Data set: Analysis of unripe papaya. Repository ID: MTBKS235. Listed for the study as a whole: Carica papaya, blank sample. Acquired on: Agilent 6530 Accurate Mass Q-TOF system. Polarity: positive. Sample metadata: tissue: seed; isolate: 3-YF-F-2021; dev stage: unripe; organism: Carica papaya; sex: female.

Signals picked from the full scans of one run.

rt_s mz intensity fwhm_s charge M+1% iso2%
2420 57.070 1.7e3 8 - - -
2420 71.086 2.7e3 9 - - -
2421 315.248 1.3e3 5 - - -
2421 684.551 1.2e3 7 - - -
2423 59.060 3.1e3 32 - - -
2423 139.112 1.5e3 6 - - -
2423 446.407 1.7e3 13 - - -
2424 466.332 1.2e3 2 - - -
2425 450.351 2.5e3 10 - - -
2426 315.251 1.7e3 15 1 35 -
2427 459.420 3.4e3 15 1 31 -
2427 465.332 3.0e3 16 - - -
2427 684.197 1.3e3 3 - - -
2428 312.357 1.3e3 7 - - -
2428 139.110 1.2e3 9 - - -
2428 472.428 1.8e3 16 1 43 -
2429 680.472 1.2e3 3 - - -
2430 471.408 1.6e3 14 - - -
2430 226.178 1.4e3 18 - - -
2430 684.197 1.6e3 45 - - -
2431 130.050 1.5e3 26 - - -
2432 452.322 1.1e3 4 - - -
2433 226.180 1.4e3 3 - - -
2434 244.190 1.1e3 7 - - -
2435 684.563 1.2e3 9 - - -
2436 193.143 1.3e3 4 - - -
2436 391.435 2.2e3 4 - - -
2437 537.163 3.5e3 19 - - -
2437 452.319 1.2e3 2 - - -
2438 698.587 1.2e3 7 - - -
2441 538.161 2.3e3 20 - - -
2441 452.326 1.2e3 4 - - -
2442 429.236 1.2e3 3 - - -
2443 740.633 1.5e3 51 - - -
2443 452.323 1.4e3 1 - - -
2444 244.188 1.2e3 6 - - -
2444 393.288 2.1e3 19 - - -
2444 726.615 1.3e3 22 - - -
2445 226.178 1.3e3 19 - - -
2445 450.346 1.4e3 2 - - -
2447 391.435 1.5e3 4 - - -
2447 681.481 1.2e3 33 - - -
2447 764.521 2.2e3 31 - - -
2447 712.602 1.3e3 30 - - -
2448 185.115 1.3e3 5 - - -
2448 685.199 1.1e3 41 - - -
2448 452.320 1.3e3 9 - - -
2449 405.299 1.3e3 17 - - -
2449 680.477 2.2e3 32 - - -
2449 735.522 1.3e3 13 - - -
2450 763.515 3.6e3 34 - - -
2451 338.338 1.3e3 10 - - -
2452 398.229 1.9e3 4 1 38 -
2452 158.081 1.1e3 8 - - -
2453 130.050 1.7e3 9 - - -
2454 712.598 1.4e3 7 - - -
2454 704.208 2.2e3 9 1 52 31
2454 698.586 1.2e3 12 - - -
2455 569.455 1.4e3 7 - - -
2456 422.327 1.4e3 3 1 42 -
2456 445.403 1.3e3 13 - - -
2456 708.502 2.1e3 36 - - -
2458 369.425 1.7e3 22 - - -
2458 723.510 2.3e3 32 - - -
2458 398.230 2.1e3 14 - - -
2460 239.127 3.6e3 8 - - -
2461 569.453 1.8e3 4 - - -
2461 537.529 1.2e3 12 - - -
2461 155.145 1.2e3 4 - - -
2462 449.335 2.7e3 18 - - -
2462 707.489 1.7e3 25 - - -
2462 226.178 1.2e3 7 - - -
2463 537.533 1.5e3 2 - - -
2463 422.324 1.8e3 37 - - -
2463 696.502 1.1e3 4 - - -
2463 393.289 1.1e3 10 - - -
2464 405.298 1.3e3 25 - - -
2465 122.094 1.3e3 16 - - -
2465 172.096 1.9e3 26 - - -
2465 581.384 1.1e3 4 - - -
2466 629.376 1.2e3 9 - - -
2467 338.340 1.9e3 17 - - -
2469 707.495 1.6e3 6 - - -
2470 672.508 1.1e3 10 - - -
2470 398.231 1.8e3 17 - - -
2470 537.530 1.5e3 25 - - -
2470 488.394 1.3e3 1 - - -
2470 696.499 1.2e3 18 - - -
2471 569.457 2.0e3 25 1 35 -
2471 130.048 1.1e3 2 - - -
2471 628.372 2.7e3 31 - - -
2474 226.178 1.3e3 9 - - -
2474 488.391 1.6e3 12 - - -
2475 228.194 2.2e3 28 - - -
2475 449.339 1.8e3 7 - - -
2475 428.379 1.4e3 6 - - -
2477 628.377 2.1e3 2 - - -
2477 172.099 1.5e3 2 - - -
2477 124.086 1.2e3 19 - - -
2478 158.081 1.3e3 4 - - -
2478 628.372 2.1e3 12 - - -
2478 172.097 2.2e3 19 - - -
2478 450.352 1.2e3 16 - - -
2479 130.050 1.5e3 15 - - -
2479 127.073 1.2e3 7 - - -
2480 537.358 1.4e3 3 - - -
2480 665.451 1.2e3 2 - - -
2481 707.497 1.2e3 2 - - -
2481 517.426 3.1e3 21 - - -
2481 449.334 1.5e3 2 - - -
2482 485.420 1.6e3 2 - - -
2482 155.139 1.2e3 11 - - -
2482 261.107 1.3e3 3 - - -
2482 226.180 1.2e3 2 - - -
2484 261.112 1.3e3 1 - - -
2484 127.072 1.4e3 11 - - -
2486 398.231 1.3e3 17 - - -
2486 114.090 1.3e3 17 - - -
2486 444.396 1.4e3 10 - - -
2489 172.096 1.8e3 12 - - -
2489 261.109 2.5e3 8 - - -
2490 538.357 1.2e3 11 1 52 -
2491 449.342 1.7e3 9 - - -
2491 557.448 1.1e3 23 - - -
2493 537.352 3.6e3 28 - - -
2495 118.085 2.1e3 4 - - -
2496 427.371 1.7e3 8 - - -
2496 521.378 2.0e3 25 - - -
2496 538.355 1.3e3 19 - - -
2498 392.286 1.6e3 7 - - -
2499 447.344 1.4e3 19 - - -
2499 413.263 1.4e3 7 - - -
2499 449.343 1.4e3 13 - - -
2499 155.142 1.2e3 2 - - -
2499 663.452 1.8e3 7 - - -
2500 124.086 1.4e3 21 - - -
2501 172.095 1.7e3 2 - - -
2503 270.167 1.2e3 2 - - -
2504 193.142 1.1e3 12 - - -
2505 130.158 1.6e3 31 - - -
2506 238.179 1.4e3 7 - - -
2507 118.086 2.8e3 33 - - -
2507 112.086 2.0e3 15 - - -
2507 476.352 1.1e3 7 - - -
2508 270.169 1.2e3 6 - - -
2508 368.425 1.9e3 4 1 31 -
2508 228.195 1.7e3 6 - - -
2508 392.286 1.4e3 14 - - -
2511 449.340 1.4e3 10 - - -
2511 228.194 1.5e3 14 - - -
2513 141.112 2.7e3 20 1 19 -
2513 427.369 1.3e3 3 1 34 -
2515 157.083 1.2e3 15 - - -
2516 476.352 1.2e3 23 - - -
2517 279.156 1.2e3 9 - - -
2517 270.172 1.2e3 2 - - -
2518 130.157 1.4e3 16 - - -
2518 230.245 1.5e3 25 - - -
2518 228.192 1.5e3 2 - - -
2519 270.167 1.5e3 11 - - -
2520 122.093 1.3e3 3 - - -
2521 475.350 3.0e3 32 - - -
2521 122.095 1.3e3 9 - - -
2521 158.086 1.2e3 8 - - -
2523 130.049 1.4e3 13 - - -
2523 107.070 1.3e3 30 - - -
2524 59.057 1.3e3 11 - - -
2525 149.022 1.2e3 7 - - -
2525 228.193 1.7e3 4 - - -
2526 193.139 1.1e3 4 - - -
2526 270.169 1.5e3 12 - - -
2526 238.178 1.6e3 20 - - -
2527 157.083 1.2e3 3 - - -
2530 238.178 1.3e3 2 2 36 -
2532 130.050 1.5e3 5 - - -
2533 238.179 1.5e3 3 - - -
2533 193.140 1.4e3 4 - - -
2535 118.086 2.3e3 20 - - -
2535 172.096 2.0e3 48 - - -
2536 270.169 1.2e3 11 - - -
2537 228.193 1.6e3 15 - - -
2538 130.049 1.5e3 9 - - -
2542 114.090 1.6e3 7 - - -
2545 168.051 1.6e3 2 - - -
2545 182.961 1.5e3 11 - - -
2550 141.112 1.6e3 12 - - -
2550 114.090 1.6e3 12 - - -
2550 130.050 1.4e3 14 - - -
2551 261.107 1.3e3 6 - - -
2553 185.064 1.6e3 4 - - -
2554 172.095 1.4e3 21 - - -
2554 185.065 2.0e3 3 - - -
2555 112.085 1.2e3 15 - - -
2556 337.966 2.2e3 13 - - -
2557 152.036 3.3e3 26 - - -
2557 282.029 1.8e3 15 - - -
2557 267.012 1.5e3 15 - - -
2558 183.962 2.2e3 16 - - -
2558 296.941 2.6e3 12 - - -
2558 185.064 2.1e3 7 - - -
